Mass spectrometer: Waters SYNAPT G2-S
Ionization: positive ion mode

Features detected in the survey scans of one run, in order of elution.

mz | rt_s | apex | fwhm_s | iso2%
199.996 | 318 | 2.8e2 | 58 | -
172.977 | 318 | 2.1e2 | 52 | -
365.158 | 318 | 1.9e2 | 13 | -
231.099 | 318 | 1.9e2 | 22 | -
341.262 | 318 | 1.6e2 | 10 | -
154.966 | 318 | 1.5e2 | 17 | -
143.959 | 318 | 1.4e2 | 51 | -
161.132 | 318 | 1.3e2 | 34 | -
205.931 | 318 | 1.3e2 | 24 | -
273.131 | 318 | 1.3e2 | 12 | -
272.931 | 320 | 2.1e2 | 15 | -
170.962 | 320 | 2.0e2 | 6 | -
378.214 | 320 | 1.7e2 | 11 | -
313.905 | 320 | 1.5e2 | 86 | -
336.864 | 320 | 1.4e2 | 46 | -
212.919 | 320 | 1.3e2 | 7 | -
124.956 | 320 | 1.0e2 | 49 | -
121.065 | 320 | 1.0e2 | 8 | -
265.253 | 320 | 9.6e1 | 15 | -
209.944 | 321 | 2.4e2 | 29 | -
267.129 | 321 | 2.3e2 | 40 | -
457.265 | 321 | 1.7e2 | 16 | -
128.971 | 321 | 1.3e2 | 8 | -
212.018 | 321 | 1.3e2 | 8 | -
128.985 | 321 | 1.2e2 | 6 | -
217.861 | 321 | 1.1e2 | 12 | -
133.065 | 322 | 2.7e2 | 20 | -
148.018 | 322 | 2.0e2 | 30 | -
142.961 | 322 | 1.7e2 | 32 | -
199.151 | 323 | 2.9e2 | 15 | -
156.890 | 323 | 1.4e2 | 21 | -
139.050 | 323 | 1.4e2 | 25 | -
207.947 | 323 | 1.3e2 | 15 | -
199.941 | 323 | 1.2e2 | 18 | -
186.924 | 323 | 1.2e2 | 40 | -
220.178 | 323 | 1.1e2 | 11 | -
168.925 | 323 | 1.1e2 | 14 | -
267.951 | 324 | 3.3e2 | 73 | -
149.942 | 324 | 1.3e2 | 9 | -
215.088 | 324 | 9.7e1 | 11 | -
138.972 | 325 | 2.1e2 | 13 | -
327.200 | 325 | 1.8e2 | 13 | -
265.903 | 325 | 1.3e2 | 19 | -
234.931 | 325 | 1.0e2 | 8 | -
409.182 | 326 | 1.8e3 | 8 | -
371.226 | 326 | 1.7e3 | 7 | -
416.284 | 326 | 1.4e3 | 6 | -
388.252 | 326 | 7.9e2 | 6 | -
219.936 | 326 | 2.4e2 | 37 | -
448.274 | 326 | 2.1e2 | 13 | -
467.245 | 326 | 2.1e2 | 11 | -
276.904 | 326 | 2.0e2 | 17 | -
288.923 | 326 | 1.6e2 | 10 | -
129.953 | 326 | 1.6e2 | 47 | -
119.049 | 326 | 1.5e2 | 47 | -
194.943 | 326 | 1.1e2 | 8 | -
256.894 | 326 | 1.1e2 | 11 | -
453.230 | 327 | 9.3e2 | 7 | -
476.307 | 327 | 2.9e2 | 8 | -
469.204 | 327 | 2.8e2 | 9 | -
177.957 | 327 | 2.5e2 | 178 | -
435.218 | 327 | 1.8e2 | 5 | -
258.150 | 327 | 1.4e2 | 49 | -
153.066 | 327 | 1.3e2 | 9 | -
168.956 | 327 | 1.2e2 | 35 | -
225.109 | 327 | 1.2e2 | 14 | -
295.193 | 327 | 1.1e2 | 18 | -
414.269 | 328 | 2.0e2 | 52 | -
280.986 | 328 | 1.6e2 | 9 | -
282.905 | 328 | 1.3e2 | 22 | -
211.097 | 328 | 1.1e2 | 15 | -
191.143 | 328 | 1.0e2 | 26 | -
172.113 | 328 | 9.8e1 | 19 | -
407.187 | 329 | 2.7e2 | 11 | -
333.151 | 329 | 2.2e2 | 10 | -
235.169 | 329 | 1.6e2 | 74 | -
515.315 | 329 | 1.4e2 | 5 | -
203.938 | 329 | 1.4e2 | 18 | -
191.918 | 329 | 1.3e2 | 17 | -
181.927 | 329 | 1.3e2 | 6 | -
189.945 | 329 | 1.2e2 | 18 | -
178.991 | 329 | 1.1e2 | 26 | -
347.854 | 329 | 1.1e2 | 19 | -
242.921 | 329 | 1.0e2 | 20 | -
148.963 | 329 | 9.9e1 | 10 | -
172.943 | 329 | 9.8e1 | 9 | -
471.353 | 330 | 2.8e2 | 5 | -
319.172 | 330 | 2.7e2 | 6 | -
493.333 | 330 | 1.7e2 | 5 | -
147.031 | 330 | 1.6e2 | 61 | -
286.889 | 330 | 1.1e2 | 12 | -
423.159 | 330 | 9.8e1 | 9 | -
197.989 | 331 | 2.2e2 | 27 | -
273.093 | 331 | 1.8e2 | 17 | -
192.138 | 331 | 1.8e2 | 61 | -
233.077 | 331 | 1.7e2 | 15 | -
270.913 | 331 | 1.3e2 | 6 | -
195.966 | 331 | 1.2e2 | 21 | -
156.078 | 331 | 1.2e2 | 18 | -
150.914 | 331 | 1.1e2 | 14 | -
156.890 | 331 | 1.1e2 | 17 | -
159.099 | 331 | 9.8e1 | 14 | -
280.983 | 332 | 2.4e2 | 55 | -
275.886 | 332 | 1.6e2 | 21 | -
194.937 | 332 | 1.6e2 | 44 | -
210.168 | 332 | 1.4e2 | 5 | -
210.937 | 332 | 1.0e2 | 8 | -
271.263 | 333 | 1.9e2 | 39 | -
168.956 | 333 | 1.7e2 | 12 | -
295.893 | 333 | 1.5e2 | 20 | -
191.918 | 333 | 1.3e2 | 17 | -
180.948 | 333 | 1.2e2 | 22 | -
162.999 | 333 | 1.2e2 | 28 | -
198.939 | 333 | 1.2e2 | 16 | -
347.817 | 333 | 1.1e2 | 13 | -
303.141 | 333 | 9.8e1 | 8 | -
257.967 | 334 | 4.3e2 | 181 | -
195.958 | 334 | 1.8e2 | 28 | -
273.093 | 334 | 1.8e2 | 17 | -
212.016 | 334 | 1.7e2 | 50 | -
230.142 | 334 | 1.3e2 | 22 | -
128.019 | 334 | 1.1e2 | 23 | -
321.152 | 334 | 9.7e1 | 24 | -
146.981 | 335 | 2.0e2 | 17 | -
140.951 | 335 | 1.9e2 | 26 | -
203.940 | 335 | 1.3e2 | 18 | -
245.135 | 337 | 1.0e3 | 8 | -
193.919 | 337 | 1.5e2 | 14 | -
150.013 | 337 | 1.4e2 | 8 | -
141.936 | 337 | 1.2e2 | 20 | -
213.160 | 337 | 1.2e2 | 18 | -
282.221 | 338 | 1.5e2 | 51 | -
234.934 | 338 | 1.3e2 | 26 | -
178.989 | 338 | 1.3e2 | 15 | -
277.078 | 338 | 9.8e1 | 15 | -
140.995 | 339 | 2.2e2 | 35 | -
284.893 | 339 | 1.5e2 | 53 | -
210.933 | 339 | 1.5e2 | 14 | -
527.238 | 339 | 1.2e2 | 11 | -
260.885 | 339 | 1.1e2 | 10 | -
250.955 | 339 | 9.8e1 | 18 | -
325.871 | 339 | 9.5e1 | 10 | -
511.270 | 340 | 2.8e2 | 6 | -
492.299 | 340 | 2.2e2 | 8 | -
409.181 | 340 | 1.4e2 | 25 | -
133.085 | 340 | 1.4e2 | 11 | -
293.106 | 340 | 1.4e2 | 9 | -
187.923 | 340 | 1.3e2 | 43 | -
527.247 | 340 | 1.3e2 | 5 | -
267.124 | 340 | 1.1e2 | 8 | -
264.899 | 340 | 1.0e2 | 21 | -
453.208 | 341 | 1.9e3 | 5 | -
432.279 | 341 | 1.6e3 | 5 | -
415.252 | 341 | 1.6e3 | 5 | -
460.312 | 341 | 1.5e3 | 7 | -
497.255 | 341 | 8.2e2 | 9 | -
238.122 | 341 | 3.3e2 | 5 | -
267.129 | 341 | 2.3e2 | 40 | -
282.978 | 341 | 1.2e2 | 20 | -
199.094 | 341 | 1.2e2 | 13 | -
460.308 | 342 | 1.2e3 | 9 | -
513.229 | 342 | 2.9e2 | 8 | -
520.329 | 342 | 2.0e2 | 10 | -
479.245 | 342 | 1.7e2 | 7 | -
290.075 | 342 | 1.6e2 | 37 | -
239.957 | 342 | 1.5e2 | 49 | -
259.893 | 342 | 1.2e2 | 15 | -
130.982 | 343 | 1.8e2 | 44 | -
209.927 | 343 | 1.7e2 | 18 | -
237.937 | 343 | 1.6e2 | 32 | -
191.143 | 343 | 1.3e2 | 10 | -
144.997 | 343 | 1.1e2 | 14 | -
283.173 | 343 | 1.1e2 | 12 | -
190.945 | 344 | 2.4e2 | 22 | -
277.099 | 344 | 2.1e2 | 19 | -
271.262 | 344 | 2.0e2 | 41 | -
279.866 | 344 | 1.8e2 | 13 | -
216.940 | 344 | 1.8e2 | 16 | -
189.945 | 344 | 1.6e2 | 9 | -
181.932 | 344 | 1.6e2 | 78 | -
225.110 | 344 | 1.4e2 | 33 | -
220.935 | 344 | 1.4e2 | 47 | -
153.958 | 344 | 1.3e2 | 7 | -
143.980 | 344 | 1.3e2 | 29 | -
251.162 | 344 | 1.3e2 | 17 | -
188.938 | 344 | 1.2e2 | 14 | -
162.937 | 344 | 1.0e2 | 5 | -
231.900 | 344 | 9.6e1 | 12 | -
413.265 | 346 | 5.8e2 | 97 | -
451.214 | 346 | 3.8e2 | 9 | -
491.319 | 346 | 3.2e2 | 6 | -
172.954 | 346 | 1.8e2 | 35 | -
132.003 | 346 | 1.3e2 | 34 | -
210.111 | 346 | 1.1e2 | 20 | -
212.964 | 346 | 1.0e2 | 11 | -
140.068 | 347 | 1.5e3 | 324 | -
334.221 | 347 | 6.6e2 | 7 | -
135.043 | 347 | 2.7e2 | 6 | -
134.039 | 348 | 1.7e2 | 32 | -
102.970 | 348 | 1.4e2 | 65 | -
